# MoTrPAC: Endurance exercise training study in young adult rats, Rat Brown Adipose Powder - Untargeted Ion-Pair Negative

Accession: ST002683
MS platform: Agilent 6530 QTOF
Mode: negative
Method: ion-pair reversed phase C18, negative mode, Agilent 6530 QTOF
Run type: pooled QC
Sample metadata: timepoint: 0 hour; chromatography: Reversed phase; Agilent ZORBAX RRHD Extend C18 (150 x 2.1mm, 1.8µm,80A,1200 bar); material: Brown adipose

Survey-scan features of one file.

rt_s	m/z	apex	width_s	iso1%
214	516.955	6.1e3	37	-
214	434.951	5.8e3	38	-
214	492.945	3.7e3	77	-
214	511.950	3.1e3	39	-
214	374.890	2.2e3	28	-
214	258.991	2.0e3	38	-
214	201.958	1.9e3	32	-
215	347.946	3.3e3	37	-
215	490.832	1.9e3	10	-
216	518.952	2.9e3	40	-
216	176.988	2.8e3	36	-
216	674.943	2.1e3	38	-
216	353.962	2.0e3	39	-
216	458.963	1.9e3	19	-
217	435.964	3.7e3	36	-
217	436.948	2.7e3	18	-
217	465.015	2.3e3	9	-
217	680.959	2.2e3	34	-
217	656.946	2.1e3	10	55
217	618.923	2.1e3	38	-
217	500.954	1.9e3	10	-
217	554.874	1.9e3	13	-
218	416.980	4.9e3	39	-
218	425.062	4.9e3	8	-
218	443.036	4.4e3	8	-
218	529.923	3.5e3	35	-
218	440.967	3.5e3	44	-
218	535.154	2.4e3	8	-
218	455.994	2.2e3	38	-
218	445.030	2.1e3	8	-
218	406.992	2.0e3	7	-
218	605.910	2.0e3	37	-
218	431.080	1.9e3	7	-
219	349.076	4.5e3	8	-
219	507.065	2.5e3	7	-
219	383.014	2.3e3	8	-
220	562.986	2.2e3	16	-
222	385.009	2.1e3	11	-
223	366.999	2.3e3	20	-
224	320.098	5.5e3	6	-
224	102.056	2.6e3	7	-
224	448.944	2.6e3	6	-
225	346.010	7.6e3	7	-
225	349.019	7.3e3	6	-
225	371.001	5.1e3	6	-
225	183.971	4.6e3	5	-
225	351.021	4.4e3	4	-
225	515.046	4.4e3	5	-
225	359.046	3.2e3	6	-
225	516.047	2.8e3	6	-
225	500.081	2.7e3	5	-
225	540.035	2.7e3	6	39
225	215.961	2.7e3	5	-
225	336.063	2.3e3	4	-
225	372.999	2.2e3	6	-
225	725.034	2.1e3	5	49
225	534.019	2.0e3	5	-
226	353.028	7.3e3	7	34
226	337.063	6.3e3	7	15
226	261.987	4.4e3	9	-
226	522.062	4.2e3	7	-
226	414.127	3.4e3	8	-
226	258.979	3.1e3	5	-
226	151.063	3.0e3	7	-
226	537.027	2.5e3	7	-
226	347.018	2.4e3	6	-
226	722.028	2.3e3	7	-
226	544.046	2.2e3	5	-
226	214.989	2.0e3	7	-
227	168.028	4.5e3	9	-
227	244.014	3.4e3	11	-
227	436.110	2.4e3	12	-
229	326.017	3.0e3	9	-
229	425.991	2.5e3	12	-
229	501.978	1.9e3	8	-
231	134.895	4.0e3	13	-
231	425.063	3.3e3	8	-
231	349.077	2.8e3	9	-
231	383.015	1.9e3	10	-
232	443.036	3.0e3	8	-
232	268.077	2.2e3	10	-
232	440.029	2.0e3	8	-
233	258.990	1.9e3	26	-
234	374.993	6.8e3	29	-
235	474.968	6.3e3	29	-
235	334.977	3.3e3	26	-
235	492.943	3.2e3	13	-
235	656.953	2.6e3	23	-
236	398.982	7.0e3	30	-
236	316.979	6.5e3	33	-
236	498.983	5.0e3	26	-
236	505.000	3.1e3	25	-
236	580.984	2.7e3	25	-
236	658.942	2.4e3	27	-
236	440.969	2.2e3	27	-
236	176.988	2.0e3	26	-
236	562.984	1.9e3	18	-
237	340.995	4.2e3	28	-
237	531.920	3.0e3	28	-
237	352.948	2.6e3	31	-
237	210.926	2.0e3	16	-
237	452.916	2.0e3	8	-
237	436.955	1.9e3	11	-
238	392.965	6.4e3	30	-
238	1155.977	5.8e3	4	-
238	232.869	5.0e3	31	-
238	480.985	4.9e3	28	-
238	516.955	4.6e3	28	-
238	463.013	3.9e3	27	-
238	416.980	3.7e3	28	-
238	611.924	2.5e3	28	-
238	613.917	2.1e3	16	-
239	267.935	6.8e3	31	-
239	422.998	5.0e3	26	-
239	556.970	4.9e3	26	32
239	494.936	2.9e3	27	-
239	632.954	2.0e3	23	-
239	471.937	2.0e3	26	-
240	574.949	3.9e3	30	-
240	314.873	2.1e3	26	-
240	594.935	1.9e3	20	-
241	434.951	4.2e3	30	-
241	650.928	2.1e3	19	-
241	432.950	2.0e3	26	-
241	618.921	1.9e3	23	-
242	236.972	7.8e3	36	17
242	431.944	2.2e3	28	-
242	674.943	1.9e3	28	70
242	680.958	1.9e3	26	-
242	472.865	1.9e3	26	-
243	510.935	2.7e3	29	-
243	234.866	2.4e3	29	-
243	436.948	2.4e3	23	-
243	390.860	2.2e3	29	-
243	532.921	2.2e3	29	-
243	592.940	2.2e3	25	-
243	572.836	2.1e3	13	-
243	522.972	2.0e3	14	-
243	517.964	2.0e3	23	-
243	530.922	1.9e3	11	-
244	381.009	6.8e3	28	-
244	435.965	3.9e3	31	-
244	576.939	3.2e3	29	-
244	552.886	2.4e3	17	-
244	600.954	2.0e3	27	-
245	394.961	3.3e3	31	35
245	534.924	2.7e3	31	-
245	558.964	2.6e3	28	-
245	638.971	2.6e3	28	-
245	452.923	2.4e3	28	-
246	456.995	4.4e3	27	-
246	476.964	3.0e3	56	-
246	593.952	2.3e3	19	-
246	370.922	2.2e3	36	-
246	300.010	2.1e3	24	-
246	491.964	2.1e3	30	-
247	598.957	3.3e3	25	-
247	492.947	3.2e3	30	-
247	296.900	3.0e3	27	-
247	538.998	2.8e3	26	-
247	251.975	2.6e3	33	-
247	531.980	2.2e3	25	-
248	605.910	2.9e3	27	-
248	305.024	2.2e3	27	-
248	202.988	2.1e3	27	-
248	413.984	1.9e3	34	-
249	429.949	5.3e3	28	-
249	482.982	2.9e3	29	-
249	518.953	2.5e3	28	-
250	511.952	4.3e3	28	-
250	400.979	3.1e3	31	-
250	223.020	2.3e3	25	-
250	623.877	1.9e3	13	-
250	631.955	1.9e3	23	-
251	505.870	2.0e3	22	-
251	554.870	1.9e3	7	-
252	529.924	5.3e3	27	-
252	687.912	2.0e3	27	-
253	616.929	2.5e3	26	-
253	327.956	2.1e3	33	-
253	530.920	2.0e3	7	-
253	416.933	1.9e3	17	-
254	578.929	2.1e3	8	-
254	607.906	1.9e3	28	-
254	732.931	1.9e3	27	-
254	352.009	2.4e3	11	-
255	206.010	1.9e3	23	-
256	282.084	2.6e3	10	-
258	132.030	5.4e3	5	-
258	386.988	2.4e3	8	-
258	317.980	2.1e3	8	-
259	287.050	3.5e3	5	-
259	244.965	2.4e3	6	-
260	229.999	4.4e3	8	-
263	342.983	4.9e3	9	-
263	364.966	3.1e3	11	-
263	357.031	1.9e3	5	-
264	335.049	7.4e3	7	-
264	325.011	3.7e3	9	-
264	166.013	3.3e3	9	-
264	300.953	2.3e3	9	-
264	298.957	2.1e3	10	-
265	373.025	2.8e3	8	-
265	380.959	2.3e3	11	-
266	282.940	3.2e3	7	-
266	282.961	3.2e3	12	-
266	482.988	2.1e3	8	-
266	344.980	1.9e3	7	-
266	121.999	1.9e3	11	-
267	482.984	2.1e3	25	-
269	365.135	3.5e3	9	-
271	538.997	2.3e3	27	-
271	607.906	1.9e3	9	-
273	480.985	4.9e3	18	-
273	611.924	3.0e3	15	-
273	593.950	2.4e3	62	-
273	431.943	2.3e3	32	-
273	523.908	2.1e3	44	-
273	471.939	2.1e3	10	-
273	650.928	1.9e3	20	-
274	556.971	3.7e3	47	-
274	558.965	2.4e3	18	-
274	638.970	2.3e3	13	-
274	610.906	2.2e3	17	-
274	534.925	2.1e3	40	-
274	578.933	1.9e3	13	-
275	474.968	5.4e3	20	-
275	412.933	3.1e3	22	-
275	687.907	2.3e3	15	-
275	370.922	2.0e3	60	-
275	238.970	1.9e3	12	-
275	445.815	1.9e3	12	-
276	492.944	2.8e3	13	-
277	511.952	4.0e3	17	-
277	334.976	2.4e3	19	-
277	656.950	2.1e3	13	-
277	573.955	1.9e3	11	-
279	472.967	2.0e3	28	-
280	246.075	7.2e3	8	-
280	173.102	3.2e3	10	-
280	580.023	2.5e3	9	-
280	413.095	2.4e3	10	-
280	518.151	2.2e3	6	-
280	280.013	2.1e3	8	-
280	501.935	1.9e3	7	-
280	577.018	1.9e3	9	-
280	454.997	1.9e3	10	-
280	424.034	1.9e3	7	-
281	337.026	7.0e3	7	33
281	404.064	6.7e3	9	-
281	340.034	5.2e3	8	-
281	504.039	3.9e3	7	-
281	422.037	3.9e3	8	-
281	337.927	3.4e3	6	-
281	331.092	3.4e3	9	-
281	338.031	3.3e3	6	-
281	351.133	3.2e3	6	-
281	427.119	3.2e3	5	-
281	509.122	3.1e3	6	-
281	445.092	3.1e3	5	-
281	360.163	2.8e3	5	-
281	498.020	2.8e3	11	-
281	500.007	2.7e3	5	-
281	372.993	2.7e3	9	-
281	255.105	2.6e3	7	-
281	419.029	2.6e3	8	-
281	346.056	2.5e3	8	-
281	173.962	2.4e3	8	-
281	586.043	2.4e3	6	-
281	451.113	2.3e3	5	-
281	634.973	2.2e3	7	-
281	552.973	2.1e3	8	-
281	436.149	2.1e3	5	-
282	394.951	3.4e3	5	41
282	486.067	3.1e3	8	-
282	501.029	2.6e3	8	52
282	470.977	2.5e3	9	-
282	342.030	2.2e3	7	-
282	334.920	2.1e3	9	-
282	480.051	2.0e3	8	-
283	377.939	2.3e3	9	-
283	328.078	2.0e3	6	-
283	537.005	1.9e3	6	-
284	631.958	2.2e3	45	-
289	244.015	3.1e3	6	-
291	199.851	3.1e3	73	-
295	687.916	2.1e3	10	-
296	484.905	2.1e3	35	-
296	592.942	2.0e3	8	-
298	605.036	4.4e3	11	53
298	434.951	3.4e3	47	-
298	569.103	3.0e3	11	-
298	394.961	2.9e3	53	-
298	166.018	2.8e3	8	-
298	610.912	2.1e3	21	-
298	575.942	2.0e3	7	-
298	445.816	2.0e3	47	-
298	645.089	1.9e3	9	-
299	428.026	3.8e3	10	-
299	436.951	1.9e3	20	-
300	449.918	2.7e3	57	-
300	623.883	2.5e3	53	-
300	385.986	2.3e3	8	-
301	558.962	1.9e3	14	-
302	368.923	3.1e3	59	-
302	523.906	2.3e3	69	-
302	587.938	2.2e3	68	-
302	368.064	2.0e3	10	-
302	225.925	2.0e3	37	-
302	352.947	1.9e3	17	-
303	447.922	6.3e3	60	31
303	531.916	2.4e3	8	-
303	314.873	2.0e3	44	-
304	367.915	3.9e3	97	-
304	516.956	3.8e3	45	-
304	374.922	1.9e3	12	-
305	605.909	2.9e3	84	-
306	484.906	2.5e3	36	-
306	449.914	2.5e3	9	-
307	318.975	2.7e3	42	-
307	532.918	1.9e3	5	-
308	422.997	3.7e3	49	-
308	413.983	2.6e3	80	-
309	598.958	2.6e3	71	-
309	235.978	2.5e3	50	-
309	464.030	2.1e3	10	-
310	525.005	3.7e3	7	55
311	447.062	5.9e3	8	36
311	427.083	5.0e3	8	40
311	463.023	3.7e3	8	-
311	494.935	2.3e3	50	-
311	545.027	2.2e3	7	-
312	274.105	4.0e3	6	-
312	443.896	1.9e3	81	48
313	370.925	2.1e3	14	-
313	625.879	1.9e3	19	-
314	334.976	2.8e3	41	-
314	400.978	2.6e3	41	-
314	371.887	2.1e3	46	-
315	476.963	2.6e3	19	-
315	407.905	2.1e3	29	-
316	704.910	2.0e3	17	-
316	592.939	1.9e3	30	-
316	223.020	1.9e3	43	-
317	195.051	2.8e3	7	-
317	480.882	2.5e3	45	-
317	544.978	2.1e3	8	-
318	462.925	2.9e3	39	-
318	492.946	2.7e3	48	-
318	450.922	2.4e3	27	-
318	467.035	2.3e3	8	-
318	543.021	2.0e3	9	-
319	498.984	3.7e3	48	-
319	463.014	3.1e3	24	-
319	353.963	3.1e3	88	-
319	531.921	2.7e3	56	-
319	390.964	2.5e3	38	-
319	534.923	2.2e3	24	-
320	340.995	4.2e3	53	-
320	416.980	3.2e3	66	-
320	349.939	2.6e3	56	-
320	482.981	1.9e3	23	-
321	505.000	2.3e3	45	-
321	207.968	2.3e3	109	-
321	432.948	1.9e3	10	-
321	580.985	1.9e3	35	-
322	289.883	3.3e3	83	-
322	573.964	3.1e3	27	-
322	518.953	2.1e3	40	-
322	425.922	2.1e3	16	-
323	529.925	6.0e3	77	-
323	381.009	5.5e3	78	-
323	455.995	3.4e3	88	-
323	517.964	2.3e3	46	-
323	296.900	2.2e3	34	-
324	267.935	8.5e3	90	-
324	409.960	2.5e3	34	-
324	431.942	2.3e3	47	-
325	429.949	5.4e3	78	-
325	415.980	3.1e3	57	-
325	537.998	2.0e3	46	-
325	332.976	2.0e3	15	-
326	491.965	3.2e3	62	-
326	348.948	2.0e3	12	-
327	135.030	4.7e3	7	-
327	293.018	4.0e3	9	-
327	375.019	3.9e3	12	-
327	448.922	2.4e3	25	-
328	232.995	2.8e3	8	-
328	445.919	2.2e3	42	-
328	476.957	2.1e3	12	-
329	648.199	8.1e3	5	-
329	202.988	2.2e3	59	-
330	189.957	6.7e3	91	-
330	247.963	2.1e3	12	-
331	347.946	5.8e3	89	-
331	560.888	2.1e3	24	-
332	331.981	2.9e3	79	-
332	525.902	2.5e3	51	-
332	227.921	2.1e3	51	-
